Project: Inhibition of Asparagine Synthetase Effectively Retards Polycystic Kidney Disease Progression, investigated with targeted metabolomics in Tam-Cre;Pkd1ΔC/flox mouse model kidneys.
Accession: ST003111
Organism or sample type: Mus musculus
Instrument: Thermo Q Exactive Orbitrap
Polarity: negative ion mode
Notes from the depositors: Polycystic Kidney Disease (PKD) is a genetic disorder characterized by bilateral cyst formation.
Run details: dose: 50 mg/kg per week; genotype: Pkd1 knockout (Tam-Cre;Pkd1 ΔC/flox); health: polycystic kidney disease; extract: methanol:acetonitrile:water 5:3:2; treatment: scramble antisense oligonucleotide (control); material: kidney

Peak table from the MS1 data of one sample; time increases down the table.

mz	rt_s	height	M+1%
928.924	46	7.1e4	-
128.996	46	7.1e4	-
255.107	46	6.1e4	-
744.911	46	6.0e4	-
796.867	46	5.9e4	-
352.945	47	2.8e5	-
600.913	47	2.1e5	-
532.925	47	2.0e5	-
392.937	47	2.0e5	-
720.892	47	2.0e5	-
308.940	47	1.5e5	-
802.895	47	1.1e5	-
736.866	47	1.0e5	-
662.908	47	1.0e5	-
572.919	47	1.0e5	-
804.854	47	7.6e4	-
698.889	47	7.5e4	-
354.943	47	7.0e4	-
818.869	47	6.6e4	-
722.891	47	6.3e4	-
462.923	47	6.2e4	-
474.941	47	3.3e5	-
362.948	47	2.9e5	-
294.960	47	2.8e5	-
344.958	47	2.3e5	-
510.923	47	2.2e5	-
254.968	47	1.9e5	-
638.889	47	1.7e5	-
624.874	47	1.3e5	-
518.909	47	1.3e5	-
450.922	47	1.2e5	-
406.917	47	1.2e5	-
378.962	47	1.1e5	-
490.915	47	1.0e5	-
594.884	47	9.5e4	-
564.931	47	9.1e4	-
580.905	47	7.9e4	-
654.863	47	7.3e4	-
678.882	47	6.7e4	-
436.906	47	6.5e4	-
261.985	47	6.1e4	-
84.991	47	3.3e5	-
360.932	47	2.6e5	-
442.935	47	2.5e5	-
196.983	47	2.2e5	-
526.897	47	2.1e5	-
460.925	47	2.0e5	-
378.922	47	1.8e5	-
458.909	47	1.6e5	-
280.945	47	1.3e5	-
444.894	47	1.2e5	-
338.929	47	1.2e5	-
542.870	47	9.2e4	-
556.886	47	8.5e4	-
640.847	47	8.4e4	-
512.881	47	7.6e4	-
610.858	47	7.2e4	-
446.909	47	6.6e4	-
476.899	47	5.8e4	-
262.955	47	3.8e5	-
128.960	47	3.7e5	-
114.980	47	3.0e5	-
278.929	47	2.6e5	-
346.916	47	1.7e5	-
246.981	47	1.7e5	-
428.920	47	1.4e5	-
330.943	47	1.4e5	-
376.906	47	1.3e5	-
158.970	47	1.2e5	-
294.903	47	9.3e4	-
348.932	47	7.5e4	-
362.890	47	7.5e4	-
416.899	47	5.9e4	-
528.855	47	5.9e4	-
468.912	47	5.9e4	-
248.939	48	2.7e5	-
264.913	48	1.8e5	-
173.009	48	1.5e5	-
304.906	48	9.8e4	-
332.901	48	7.7e4	-
182.968	48	7.5e4	-
302.948	48	7.2e4	-
288.932	48	7.1e4	-
280.887	48	7.0e4	-
205.035	48	6.7e4	-
334.895	48	6.1e4	-
85.041	48	5.9e4	-
386.909	48	5.6e4	-
236.918	48	1.1e5	-
232.966	48	1.1e5	-
234.924	48	7.9e4	-
220.945	48	1.6e5	-
160.936	48	1.4e5	-
206.929	48	1.1e5	-
302.890	48	8.4e4	-
222.903	48	8.1e4	-
250.898	48	5.7e4	-
94.981	49	1.7e5	-
220.887	49	1.2e5	-
100.965	49	1.1e5	-
204.971	49	9.5e4	-
204.913	49	8.4e4	-
100.986	49	8.0e4	-
286.916	49	6.1e4	-
140.012	49	6.9e4	-
78.919	50	4.1e5	-
177.968	50	1.4e5	-
75.009	51	3.6e5	-
80.917	51	4.3e5	-
89.024	51	3.1e5	-
134.895	51	1.9e5	-
111.020	51	1.6e5	-
177.968	51	1.5e5	-
121.030	52	8.7e4	-
135.031	52	4.8e5	5
99.007	52	1.9e5	-
180.067	52	3.0e5	7
109.041	52	8.6e4	-
279.039	53	1.0e5	-
289.068	53	9.1e4	-
360.998	53	7.7e4	-
134.047	53	7.3e4	-
306.058	53	6.8e4	-
303.083	53	6.3e4	-
212.090	53	5.7e4	-
177.968	53	1.6e5	-
94.981	54	1.3e5	-
195.906	54	6.4e4	-
134.895	54	2.8e5	-
99.006	54	1.3e5	-
109.041	54	1.3e5	-
136.892	54	8.1e4	-
126.965	54	5.4e5	-
177.968	54	1.8e5	-
101.024	54	1.1e5	-
94.981	55	1.3e5	-
121.030	56	9.8e4	-
194.906	56	3.8e5	-
74.025	56	2.6e5	-
75.009	57	3.2e5	3
134.895	57	2.3e5	-
109.041	57	1.3e5	-
121.030	57	9.8e4	-
117.929	58	1.9e5	-
89.024	58	2.7e5	-
176.950	58	5.6e4	-
177.968	59	1.9e5	-
75.009	59	2.9e5	-
89.024	60	2.5e5	-
134.895	60	2.1e5	-
121.030	60	1.0e5	-
267.074	60	5.7e5	11
97.041	60	1.8e5	-
109.041	60	1.3e5	-
94.981	60	1.1e5	-
134.895	61	1.9e5	-
155.002	61	9.3e4	-
98.025	61	3.0e5	6
121.030	61	1.1e5	-
177.968	62	2.0e5	-
85.004	62	1.1e5	-
75.009	62	3.9e5	-
74.025	62	2.8e5	-
106.041	62	1.4e5	5
112.986	62	1.1e5	-
87.020	62	6.2e4	-
176.950	62	5.7e4	-
109.041	63	1.6e5	-
65.015	63	9.5e4	-
91.030	63	6.5e4	-
136.052	63	6.0e4	-
97.041	63	2.0e5	-
176.970	63	6.9e4	-
134.895	63	2.4e5	-
95.025	64	9.7e4	-
94.981	64	1.0e5	-
134.895	64	1.9e5	-
383.114	64	9.3e4	14
236.971	64	3.8e5	-
127.001	64	2.9e5	-
164.072	64	1.3e5	-
202.987	64	1.3e5	-
134.047	64	5.7e4	-
75.009	65	3.1e5	-
109.041	65	1.4e5	-
116.035	65	8.3e4	-
177.968	65	2.1e5	-
85.004	65	1.2e5	-
320.092	65	5.6e4	17
75.009	66	3.1e5	-
109.041	66	1.3e5	9
92.025	66	9.9e4	-
98.025	66	3.0e5	-
164.072	66	1.6e5	-
109.041	67	1.4e5	8
94.981	67	1.1e5	-
74.025	67	3.0e5	-
155.002	67	9.0e4	-
238.969	68	6.2e4	-
75.009	68	3.1e5	-
